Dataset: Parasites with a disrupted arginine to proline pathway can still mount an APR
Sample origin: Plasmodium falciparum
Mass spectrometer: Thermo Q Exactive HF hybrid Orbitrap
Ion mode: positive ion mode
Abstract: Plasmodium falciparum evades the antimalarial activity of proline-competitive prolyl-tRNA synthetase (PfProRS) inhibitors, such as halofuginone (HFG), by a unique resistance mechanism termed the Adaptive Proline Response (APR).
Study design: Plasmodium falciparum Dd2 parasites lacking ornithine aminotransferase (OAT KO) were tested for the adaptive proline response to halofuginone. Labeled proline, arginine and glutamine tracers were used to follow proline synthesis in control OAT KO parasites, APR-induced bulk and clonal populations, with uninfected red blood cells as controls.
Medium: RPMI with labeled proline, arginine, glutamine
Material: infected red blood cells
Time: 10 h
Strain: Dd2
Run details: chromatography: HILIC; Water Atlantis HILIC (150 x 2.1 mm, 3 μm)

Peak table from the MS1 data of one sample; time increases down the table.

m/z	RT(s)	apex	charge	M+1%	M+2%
420.884	458	9.3e5	-	-	-
352.897	458	7.4e5	-	-	-
80.948	458	6.7e5	-	-	-
488.872	458	4.6e5	-	-	-
74.096	459	3.3e6	-	-	-
238.087	459	5.3e5	-	-	-
144.982	460	4.8e5	-	-	-
80.131	460	1.6e6	-	-	-
184.108	460	5.4e5	-	-	-
196.169	461	2.4e6	1	13	-
199.188	461	4.4e5	1	6	-
132.102	461	6.1e5	-	-	-
80.131	461	1.2e6	-	-	-
164.930	461	5.2e5	-	-	-
546.353	462	2.5e6	-	-	-
574.383	462	9.2e5	-	-	-
118.123	462	7.6e5	1	8	-
124.087	462	6.8e5	-	-	-
288.289	462	4.3e5	-	-	-
198.185	462	3.2e6	-	-	-
552.402	462	8.7e5	-	-	-
100.075	462	2.4e6	-	-	-
158.027	462	1.3e6	1	7	5
141.000	462	4.9e5	-	-	-
102.128	463	7.9e5	-	-	-
547.356	463	6.6e5	-	-	-
144.982	463	6.5e5	1	6	-
614.339	463	5.6e5	1	31	5
524.371	463	2.8e6	1	33	-
132.102	464	5.3e5	-	-	-
279.093	464	4.9e5	1	22	-
232.917	464	2.2e6	-	-	-
254.899	464	1.2e6	-	-	-
300.904	464	1.2e6	1	3	2
322.886	464	1.1e6	-	-	-
102.128	464	7.0e5	-	-	-
130.159	464	5.0e5	-	-	-
436.879	464	4.9e5	-	-	-
186.912	464	4.1e5	-	-	-
122.924	464	4.1e5	-	-	-
74.096	465	3.7e6	-	-	-
378.899	465	2.3e6	1	6	7
446.887	465	1.8e6	1	8	7
514.875	465	8.8e5	-	-	-
338.860	465	6.5e5	-	-	-
124.923	465	6.0e5	-	-	-
582.862	465	4.9e5	-	-	-
106.950	465	3.3e6	-	-	-
174.938	465	2.8e6	1	2	7
310.912	465	1.9e6	1	4	7
462.861	465	1.8e6	1	6	12
248.891	465	1.7e6	-	-	-
264.865	465	1.2e6	-	-	-
316.878	465	8.9e5	-	-	-
530.849	465	8.7e5	-	-	-
270.873	465	5.2e5	-	-	-
598.836	465	4.4e5	-	-	-
394.873	465	2.4e6	1	5	13
326.886	465	2.4e6	1	5	13
158.922	465	1.9e6	-	-	-
478.835	465	1.8e6	1	7	22
332.852	465	9.7e5	-	-	-
546.823	465	7.5e5	-	-	-
106.950	465	3.3e6	-	-	-
410.847	465	3.0e6	1	4	20
174.896	465	2.9e6	-	-	-
562.796	465	1.1e6	-	-	-
198.876	465	6.6e5	-	-	-
630.783	465	4.4e5	-	-	-
416.813	465	4.1e5	-	-	-
494.809	466	2.3e6	1	8	33
578.770	466	1.1e6	-	-	-
348.826	466	9.5e5	-	-	-
646.757	466	6.3e5	-	-	-
432.787	466	6.1e5	-	-	-
342.860	466	4.0e6	1	4	21
280.838	466	1.4e6	-	-	-
123.928	466	9.6e5	-	-	-
662.731	466	7.9e5	1	11	42
580.768	466	4.4e5	-	-	-
366.798	466	4.0e5	-	-	-
252.045	466	3.0e6	1	12	-
746.692	467	5.2e5	-	-	-
510.783	467	3.9e6	1	8	37
174.896	467	3.8e6	-	-	-
594.744	467	2.1e6	1	9	45
192.910	467	2.0e6	-	-	-
123.928	467	1.5e6	-	-	-
364.800	467	1.2e6	-	-	-
448.761	467	7.8e5	-	-	-
443.798	467	5.6e5	-	-	-
234.833	467	5.1e5	-	-	-
446.791	467	4.7e5	-	-	-
616.683	467	4.3e5	-	-	-
360.832	467	2.6e6	-	-	-
678.704	467	1.4e6	-	-	-
176.894	467	5.0e5	-	-	-
250.807	467	5.0e5	-	-	-
112.896	467	5.0e5	-	-	-
298.810	467	4.6e5	-	-	-
